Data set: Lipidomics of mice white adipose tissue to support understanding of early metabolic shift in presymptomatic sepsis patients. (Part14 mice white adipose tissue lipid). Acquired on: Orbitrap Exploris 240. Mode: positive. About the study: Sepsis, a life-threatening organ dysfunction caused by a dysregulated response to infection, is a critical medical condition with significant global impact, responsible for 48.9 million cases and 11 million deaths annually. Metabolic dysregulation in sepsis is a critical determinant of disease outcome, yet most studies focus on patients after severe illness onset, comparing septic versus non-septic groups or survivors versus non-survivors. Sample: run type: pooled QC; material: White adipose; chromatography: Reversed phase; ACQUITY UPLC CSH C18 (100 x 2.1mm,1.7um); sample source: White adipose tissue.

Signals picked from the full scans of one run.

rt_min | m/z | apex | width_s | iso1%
2.00 | 560.132 | 1.2e7 | 6 | -
2.01 | 554.176 | 2.1e9 | 6 | 50
2.01 | 371.101 | 1.8e9 | 6 | 32
2.01 | 537.149 | 4.5e8 | 6 | 50
2.01 | 355.070 | 1.8e8 | 5 | 31
2.01 | 223.064 | 1.0e8 | 6 | -
2.01 | 202.078 | 4.8e7 | 5 | 16
2.01 | 225.043 | 3.5e7 | 5 | -
2.01 | 297.082 | 3.4e7 | 6 | 20
2.01 | 299.062 | 3.1e7 | 5 | -
2.01 | 315.093 | 2.2e7 | 6 | 24
2.01 | 224.063 | 1.8e7 | 5 | 12
2.01 | 285.010 | 1.4e7 | 4 | -
2.01 | 281.052 | 1.3e7 | 6 | -
2.01 | 227.022 | 1.1e7 | 5 | -
2.02 | 519.139 | 1.7e8 | 6 | 48
2.02 | 375.095 | 2.4e7 | 6 | 22
2.02 | 503.107 | 1.2e7 | 5 | 39
2.02 | 203.086 | 1.1e7 | 5 | -
2.02 | 225.060 | 1.0e7 | 6 | -
2.03 | 445.120 | 2.6e7 | 6 | 44
2.06 | 596.223 | 2.0e7 | 8 | -
2.06 | 284.331 | 1.0e7 | 5 | 20
2.18 | 686.574 | 1.1e7 | 5 | 44
2.18 | 353.266 | 9.7e6 | 4 | 21
2.19 | 691.530 | 1.2e7 | 6 | 41
2.19 | 447.099 | 9.2e6 | 5 | 39
2.23 | 614.143 | 1.0e7 | 5 | 48
2.24 | 355.070 | 4.1e7 | 5 | 31
2.25 | 371.101 | 2.6e8 | 5 | 34
2.25 | 440.410 | 1.3e8 | 4 | 30
2.25 | 448.185 | 9.7e6 | 4 | 42
2.27 | 690.141 | 1.4e7 | 5 | 66
2.29 | 540.124 | 2.2e7 | 5 | 46
2.29 | 523.097 | 1.7e7 | 5 | 48
2.37 | 519.139 | 1.5e7 | 5 | 50
2.38 | 704.193 | 8.6e6 | 4 | 65
2.42 | 690.141 | 4.3e7 | 3 | 61
2.43 | 447.099 | 2.9e7 | 5 | 37
2.43 | 537.149 | 1.7e7 | 5 | 48
2.44 | 429.089 | 5.9e7 | 4 | 39
2.45 | 582.207 | 9.0e6 | 4 | 51
2.61 | 447.099 | 9.2e6 | 5 | 40
2.90 | 650.124 | 1.2e7 | 8 | -
2.91 | 241.074 | 1.4e7 | 6 | -
2.91 | 629.142 | 1.0e7 | 6 | -
2.91 | 448.118 | 1.0e7 | 6 | -
2.92 | 299.062 | 1.4e7 | 6 | 34
2.92 | 297.082 | 1.3e7 | 6 | -
2.92 | 285.010 | 1.2e7 | 5 | -
2.94 | 628.195 | 4.0e9 | 6 | 59
2.94 | 371.101 | 4.4e8 | 6 | 31
2.94 | 223.064 | 3.0e8 | 6 | -
2.94 | 611.168 | 1.9e8 | 6 | 54
2.94 | 445.120 | 1.4e8 | 6 | 39
2.94 | 593.158 | 1.1e8 | 6 | 57
2.94 | 355.070 | 8.3e7 | 6 | 34
2.94 | 225.060 | 3.4e7 | 6 | -
2.94 | 389.112 | 3.3e7 | 6 | 33
2.94 | 429.089 | 1.2e7 | 6 | 44
2.95 | 202.078 | 7.2e7 | 5 | 9
2.95 | 224.062 | 4.4e7 | 6 | 8
2.95 | 225.043 | 2.3e7 | 6 | -
2.95 | 203.086 | 1.2e7 | 6 | -
2.96 | 657.227 | 5.2e7 | 8 | 62
2.96 | 670.242 | 1.7e7 | 10 | 66
2.96 | 633.151 | 1.6e7 | 7 | 55
2.97 | 649.124 | 1.8e7 | 9 | -
2.99 | 656.226 | 8.6e7 | 8 | -
3.03 | 747.592 | 8.7e6 | 3 | 36
3.10 | 688.162 | 9.5e6 | 4 | 66
3.13 | 764.159 | 8.6e6 | 4 | 62
3.16 | 381.298 | 3.3e7 | 3 | 23
3.16 | 801.576 | 1.2e7 | 3 | 47
3.16 | 742.637 | 1.1e7 | 5 | 49
3.16 | 557.443 | 8.7e6 | 3 | 71
3.19 | 747.592 | 2.0e7 | 5 | 43
3.19 | 690.139 | 1.3e7 | 4 | 63
3.21 | 614.143 | 9.7e7 | 4 | 56
3.22 | 593.158 | 1.7e7 | 5 | 57
3.24 | 445.120 | 5.8e8 | 4 | 43
3.24 | 522.204 | 4.9e8 | 4 | 48
3.24 | 429.089 | 3.3e7 | 4 | 35
3.24 | 550.235 | 1.9e7 | 3 | 47
3.24 | 505.178 | 1.5e7 | 4 | 46
3.24 | 449.115 | 1.2e7 | 4 | 26
3.24 | 202.078 | 1.1e7 | 6 | 11
3.26 | 630.171 | 4.0e7 | 3 | 56
3.27 | 554.176 | 1.1e8 | 4 | 48
3.27 | 519.139 | 6.7e7 | 3 | 50
3.27 | 447.099 | 2.3e7 | 4 | 38
3.28 | 468.441 | 7.5e7 | 4 | 31
3.28 | 503.108 | 2.6e7 | 4 | 42
3.28 | 524.130 | 1.5e7 | 3 | 41
3.29 | 611.168 | 2.5e7 | 3 | 57
3.29 | 778.212 | 1.3e7 | 3 | 72
3.29 | 568.192 | 1.3e7 | 3 | 50
3.29 | 507.103 | 1.0e7 | 4 | 46
3.30 | 630.195 | 3.1e7 | 6 | -
3.30 | 521.118 | 2.1e7 | 3 | 51
